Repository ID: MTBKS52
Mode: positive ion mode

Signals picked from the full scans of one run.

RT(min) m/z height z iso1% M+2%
11.09 259.201 7.1e0 - - -
11.09 488.211 1.4e1 - - -
11.10 113.019 1.0e1 - - -
11.11 115.971 2.0e1 - - -
11.12 154.997 1.7e1 - - -
11.12 559.143 1.4e1 - - -
11.12 130.008 6.1e0 - - -
11.13 278.210 2.4e1 - - -
11.13 184.982 2.3e1 - - -
11.13 112.522 1.5e1 - - -
11.14 337.262 2.9e1 - - -
11.14 1019.219 1.0e1 - - -
11.15 1015.223 9.1e0 - - -
11.15 521.056 7.1e0 - - -
11.15 111.986 1.2e1 - - -
11.15 469.092 1.0e1 - - -
11.15 543.290 1.0e1 - - -
11.15 1357.950 9.1e0 - - -
11.16 527.205 5.5e1 - - -
11.18 113.021 1.3e1 - - -
11.18 1018.456 1.2e1 - - -
11.18 144.982 1.1e1 - - -
11.18 494.290 9.1e0 - - -
11.18 1353.630 7.1e0 - - -
11.20 452.210 3.7e1 - - -
11.20 542.286 2.8e1 - - -
11.20 562.225 1.0e1 - - -
11.20 505.223 5.0e1 - - -
11.20 334.233 4.5e1 - - -
11.20 137.984 8.1e0 - - -
11.21 128.955 2.8e1 - - -
11.21 637.137 1.1e1 - - -
11.21 278.616 7.1e0 - - -
11.22 635.158 3.5e1 - - -
11.23 1352.632 9.1e0 - - -
11.23 471.125 7.1e0 - - -
11.24 143.959 2.2e1 - - -
11.24 126.964 6.1e0 - - -
11.25 633.150 3.6e1 - - -
11.25 261.214 2.2e1 - - -
11.25 412.182 1.5e1 - - -
11.25 169.977 1.0e1 - - -
11.25 281.077 6.3e0 - - -
11.26 497.278 3.6e1 - - -
11.26 601.213 3.0e1 - - -
11.26 130.969 2.1e1 - - -
11.26 558.129 1.4e1 - - -
11.26 1357.957 1.2e1 - - -
11.26 139.991 3.6e1 - - -
11.26 561.231 2.9e1 - - -
11.27 337.266 3.4e1 - - -
11.27 354.258 2.4e1 - - -
11.27 538.261 2.2e1 - - -
11.27 1019.186 7.1e0 - - -
11.28 117.964 1.2e1 - - -
11.29 335.235 2.8e1 - - -
11.30 1352.937 1.2e1 - - -
11.31 505.220 4.2e1 - - -
11.31 337.261 3.6e1 - - -
11.32 112.522 1.8e1 - - -
11.33 153.993 8.1e0 - - -
11.34 469.092 6.2e0 - - -
11.35 601.220 2.6e1 - - -
11.35 186.956 2.0e1 - - -
11.35 532.303 1.3e1 - - -
11.36 139.021 6.1e0 - - -
11.37 112.518 1.1e1 - - -
11.37 114.973 7.1e0 - - -
11.37 141.962 4.0e1 - - -
11.37 113.020 1.8e1 - - -
11.37 138.983 7.1e0 - - -
11.38 1358.225 5.1e0 - - -
11.39 101.510 6.1e0 - - -
11.40 488.214 3.0e1 - - -
11.41 469.202 5.4e1 - - -
11.41 507.228 2.5e1 - - -
11.41 500.244 1.8e1 - - -
11.41 622.211 6.1e0 - - -
11.42 542.279 3.5e1 - - -
11.42 530.213 8.1e0 - - -
11.42 632.144 1.9e1 - - -
11.42 288.620 1.3e1 - - -
11.44 113.969 4.3e1 - - -
11.44 619.202 2.1e1 - - -
11.44 412.189 1.6e1 - - -
11.45 184.984 3.0e1 - - -
11.45 115.969 2.9e1 - - -
11.45 130.972 1.8e1 - - -
11.45 489.217 1.3e1 - - -
11.45 169.982 1.0e1 - - -
11.46 467.077 8.1e0 - - -
11.46 523.053 7.1e0 - - -
11.47 529.214 2.7e1 - - -
11.47 515.293 9.1e0 - - -
11.48 565.142 7.6e0 - - -
11.48 596.238 7.2e0 - - -
11.48 561.232 3.2e1 - - -
11.48 262.212 1.3e1 - - -
11.48 501.255 5.8e0 - - -
11.48 240.094 5.8e0 - - -
11.49 489.226 1.6e1 - - -
11.50 141.961 3.1e1 - - -
11.50 568.187 2.8e1 - - -
11.50 143.961 2.6e1 - - -
11.50 569.198 2.0e1 - - -
11.50 355.256 1.1e1 - - -
11.50 101.077 9.3e0 - - -
11.50 546.309 9.1e0 - - -
11.50 636.154 8.1e0 - - -
11.50 117.959 8.1e0 - - -
11.51 261.213 4.7e1 - - -
11.51 497.274 2.8e1 - - -
11.51 560.133 1.3e1 - - -
11.51 617.181 9.1e0 - - -
11.51 461.132 7.1e0 - - -
11.52 488.217 2.4e1 - - -
11.52 130.969 2.4e1 - - -
11.52 558.126 1.2e1 - - -
11.52 101.506 7.1e0 - - -
11.52 229.133 6.1e0 - - -
11.53 527.207 3.8e1 - - -
11.53 115.973 2.0e1 - - -
11.53 334.222 1.1e1 - - -
11.53 523.254 2.7e1 - - -
11.53 115.968 2.2e1 - - -
11.53 141.000 1.6e1 - - -
11.54 117.967 1.1e1 - - -
11.54 572.197 6.1e0 - - -
11.55 542.289 2.2e1 - - -
11.55 407.146 6.1e0 - - -
11.56 110.022 2.9e1 - - -
11.56 182.973 1.6e1 - - -
11.57 334.233 1.6e1 - - -
11.57 142.982 9.5e0 - - -
11.58 112.519 2.0e1 - - -
11.59 527.192 3.1e1 - - -
11.59 130.971 1.8e1 - - -
11.59 145.962 1.0e1 - - -
11.59 333.228 4.7e1 - - -
11.59 579.251 4.1e1 - - -
11.60 139.991 4.0e1 - - -
11.61 141.962 3.3e1 - - -
11.63 158.962 5.4e1 - - -
11.63 580.246 1.3e1 - - -
11.64 261.219 2.8e1 - - -
11.64 598.262 8.1e0 - - -
11.64 469.213 3.5e1 - - -
11.64 101.075 9.7e0 - - -
11.64 117.966 8.8e0 - - -
11.65 111.986 1.7e1 - - -
11.65 165.985 1.6e1 - - -
11.65 338.262 1.3e1 - - -
11.65 469.091 1.0e1 - - -
11.65 571.194 9.1e0 - - -
11.65 139.027 7.1e0 - - -
11.67 117.962 1.5e1 - - -
11.67 145.962 1.3e1 - - -
11.68 113.018 1.7e1 - - -
11.68 154.985 1.7e1 - - -
11.69 532.309 2.3e1 - - -
11.69 542.272 1.3e1 - - -
11.69 637.135 6.1e0 - - -
11.69 619.238 2.1e1 - - -
11.70 529.216 2.3e1 - - -
11.70 1103.971 1.5e1 - - -
11.71 287.615 7.1e0 - - -
11.73 1102.943 1.6e1 - - -
11.73 532.324 1.5e1 - - -
11.73 100.015 1.1e1 - - -
11.73 114.968 9.1e0 - - -
11.73 636.145 7.1e0 - - -
11.73 581.259 6.1e0 - - -
11.74 139.991 5.0e1 - - -
11.74 111.521 2.6e1 - - -
11.74 143.966 2.1e1 - - -
11.74 159.966 1.2e1 - - -
11.75 184.983 3.4e1 - - -
11.75 115.967 2.3e1 - - -
11.75 112.522 1.7e1 - - -
11.76 142.994 8.1e0 - - -
11.77 579.238 3.8e1 - - -
11.78 279.220 4.2e1 - - -
11.79 113.969 4.6e1 - - -
11.79 243.205 9.1e0 - - -
11.80 529.230 9.1e0 - - -
11.80 165.986 1.2e1 - - -
11.80 112.966 9.8e0 - - -
11.80 158.003 8.1e0 - - -
11.82 520.300 1.3e1 - - -
11.82 338.265 9.1e0 - - -
11.83 223.984 1.0e1 - - -
11.84 619.221 1.0e1 - - -
11.85 111.985 1.4e1 - - -
11.85 138.985 6.1e0 - - -
11.86 597.264 1.5e1 - - -
11.86 101.513 7.1e0 - - -
11.86 101.016 6.1e0 - - -
11.86 490.223 5.1e0 - - -
11.86 100.514 3.4e1 - - -
11.87 335.248 4.2e1 - - -
11.88 184.983 2.7e1 - - -
11.88 100.017 1.3e1 - - -
11.91 143.961 2.8e1 - - -
11.91 156.987 1.2e1 - - -
11.91 1118.274 6.1e0 - - -
11.91 522.245 3.3e1 - - -
11.91 111.524 2.9e1 - - -
11.91 165.990 2.1e1 - - -
11.91 114.018 5.5e0 - - -
11.92 507.225 8.1e0 - - -
11.92 677.356 6.1e0 - - -
11.93 117.970 8.5e0 - - -
11.94 145.953 1.4e1 - - -
11.94 138.982 7.1e0 - - -
11.94 153.953 6.1e0 - - -
11.95 241.883 1.8e1 - - -
11.95 401.258 1.1e1 - - -
11.96 223.982 1.4e1 - - -
11.97 471.228 8.1e0 - - -
11.97 130.966 1.9e1 - - -
11.97 101.510 8.1e0 - - -
11.98 184.980 3.3e1 - - -
11.98 112.520 2.4e1 - - -
11.98 130.972 1.8e1 - - -
11.98 241.875 1.4e1 - - -
11.98 102.136 6.0e0 - - -
11.99 313.890 6.1e0 - - -
11.99 366.294 6.1e0 - - -
12.02 101.015 6.1e0 - - -
12.03 433.209 2.0e1 - - -
12.03 112.523 2.0e1 - - -
12.04 186.962 2.9e1 - - -
12.05 335.245 5.6e1 - - -
12.05 139.025 8.6e0 - - -
12.07 140.993 2.0e1 - - -
12.07 165.988 1.0e1 - - -
12.08 401.254 1.5e1 - - -
12.09 101.074 1.4e1 - - -
12.09 273.166 7.1e0 - - -
12.10 158.965 4.4e1 - - -
12.10 110.022 3.2e1 - - -
12.10 130.967 1.4e1 - - -
12.10 169.969 8.5e0 - - -
12.12 110.521 6.1e0 - - -
12.13 140.998 2.0e1 - - -
12.13 229.139 6.1e0 - - -
12.14 100.515 3.5e1 - - -
12.14 115.969 2.7e1 - - -
12.14 113.018 1.8e1 - - -
12.14 142.993 1.3e1 - - -
12.15 125.962 6.1e0 - - -
12.16 112.519 2.0e1 - - -
12.17 579.241 2.0e1 - - -
12.19 184.985 3.4e1 - - -
12.19 523.331 3.4e1 - - -
12.19 503.234 5.1e0 - - -
12.20 598.239 7.1e0 - - -
12.20 182.188 6.2e0 - - -
12.21 125.971 9.1e0 - - -
12.21 242.875 5.1e0 - - -
12.22 113.021 2.5e1 - - -
12.24 498.313 1.8e1 - - -
12.24 100.014 1.4e1 - - -
12.24 245.872 9.1e0 - - -
12.25 128.954 2.1e1 - - -
12.25 102.035 5.1e0 - - -
12.26 139.990 4.8e1 - - -
12.27 480.283 1.4e1 - - -
12.27 112.961 8.6e0 - - -
12.28 186.983 1.9e1 - - -
12.28 101.074 1.7e1 - - -
12.28 498.321 1.5e1 - - -
12.28 101.514 8.9e0 - - -
12.30 159.966 8.1e0 - - -
12.30 523.324 3.2e1 - - -
12.31 112.517 2.3e1 - - -
12.31 145.958 1.3e1 - - -
12.32 497.308 5.4e1 - - -
12.32 115.966 2.6e1 - - -
12.32 489.107 7.1e0 - - -
12.33 141.957 3.5e1 - - -
12.33 141.987 2.4e1 - - -
12.33 178.986 6.1e0 - - -
12.34 124.963 6.1e0 - - -
12.34 112.090 6.1e0 - - -
12.35 115.969 2.9e1 - - -
12.35 137.964 9.1e0 - - -
12.36 184.981 4.2e1 - - -
12.37 113.018 2.4e1 - - -
12.39 115.963 2.2e1 - - -
12.40 143.962 3.7e1 - - -
12.40 140.999 2.1e1 - - -
12.40 101.015 8.1e0 - - -
12.40 524.332 8.1e0 - - -
12.41 480.280 1.7e1 - - -
12.41 239.886 6.1e0 - - -
12.44 523.321 3.9e1 - - -
12.45 241.883 1.8e1 - - -
12.45 101.074 1.3e1 - - -
12.46 455.191 7.1e0 - - -
12.46 139.992 5.5e1 - - -
12.46 223.984 1.3e1 - - -
12.47 130.968 1.7e1 - - -
12.47 156.985 1.0e1 - - -
12.48 113.020 2.6e1 - - -
12.49 142.989 1.6e1 - - -
12.50 145.958 1.4e1 - - -
12.50 159.969 7.1e0 - - -
12.50 110.522 7.1e0 - - -
12.51 101.015 1.1e1 - - -
12.52 143.960 3.3e1 - - -
12.52 111.523 3.3e1 - - -
12.53 137.968 1.1e1 - - -
12.53 125.963 8.1e0 - - -
12.54 241.874 1.3e1 - - -
12.55 355.257 6.1e0 - - -
12.55 114.021 6.1e0 - - -
12.55 130.008 5.1e0 - - -
12.57 101.019 9.1e0 - - -
12.58 141.961 3.0e1 - - -
12.58 112.524 2.4e1 - - -
12.58 335.245 1.6e1 - - -
12.58 100.014 1.4e1 - - -
12.58 114.981 6.1e0 - - -
12.59 100.965 6.1e0 - - -
12.60 141.003 2.6e1 - - -
12.60 130.971 1.1e1 - - -
12.61 165.989 1.8e1 - - -
12.61 243.875 1.8e1 - - -
12.62 145.955 2.0e1 - - -
12.63 117.966 1.4e1 - - -
12.63 128.954 1.6e1 - - -
12.63 146.972 6.1e0 - - -
12.64 110.021 2.6e1 - - -
12.64 258.877 1.0e1 - - -
12.66 143.960 3.6e1 - - -
12.66 301.129 2.2e1 - - -
12.66 100.953 6.1e0 - - -
12.66 242.870 5.1e0 - - -
12.68 223.986 1.2e1 - - -
12.68 112.968 9.1e0 - - -
12.68 114.021 6.1e0 - - -
12.68 184.986 3.9e1 - - -
12.68 100.018 1.3e1 - - -
12.68 102.023 6.0e0 - - -
12.70 149.026 2.9e1 - - -
12.70 138.967 6.1e0 - - -
12.72 128.957 1.9e1 - - -
12.73 112.521 2.5e1 - - -
12.74 138.994 7.0e0 - - -
12.74 113.967 2.9e1 1 16 -
12.76 113.022 2.4e1 - - -
12.77 245.865 9.8e0 - - -
12.77 546.286 6.1e0 - - -
12.78 100.016 2.1e1 - - -
12.78 186.954 2.0e1 - - -
12.79 137.968 1.0e1 - - -
12.79 139.019 7.1e0 - - -
12.79 167.982 6.1e0 - - -
12.79 127.973 6.1e0 - - -
12.80 101.076 1.5e1 - - -
12.80 114.978 5.4e0 - - -
12.80 101.969 5.1e0 - - -
12.81 115.969 3.0e1 - - -
12.81 102.098 7.1e0 - - -
12.82 101.513 1.1e1 - - -
12.82 100.957 7.1e0 - - -
12.83 140.956 8.1e0 - - -
12.84 284.909 1.3e1 - - -
12.86 143.965 4.4e1 - - -
12.87 100.014 1.8e1 - - -
12.88 184.986 4.3e1 - - -
12.88 165.991 1.3e1 - - -
12.89 184.982 4.4e1 - - -
12.89 182.961 2.5e1 - - -
12.89 565.162 8.7e0 - - -
12.89 140.962 8.1e0 - - -
12.90 509.267 2.9e1 - - -
12.90 113.968 3.4e1 - - -
12.90 313.905 1.2e1 - - -
12.91 112.523 2.7e1 - - -
12.91 145.956 2.2e1 - - -
12.91 111.984 1.0e1 - - -
12.91 101.013 9.1e0 - - -
12.92 158.959 2.6e1 - - -
12.92 117.964 1.4e1 - - -
12.92 137.965 1.3e1 - - -
12.92 149.029 1.1e1 - - -
12.93 623.308 6.1e0 - - -
12.94 158.963 3.5e1 - - -
12.94 115.969 3.2e1 - - -
12.94 142.995 1.3e1 - - -
12.94 130.971 1.1e1 - - -
12.95 873.443 2.0e1 - - -
12.95 491.243 1.4e1 - - -
12.95 101.510 9.1e0 - - -
12.97 165.986 1.6e1 - - -
12.97 335.240 1.2e1 - - -
12.98 711.398 2.0e1 - - -
12.98 466.180 9.1e0 - - -
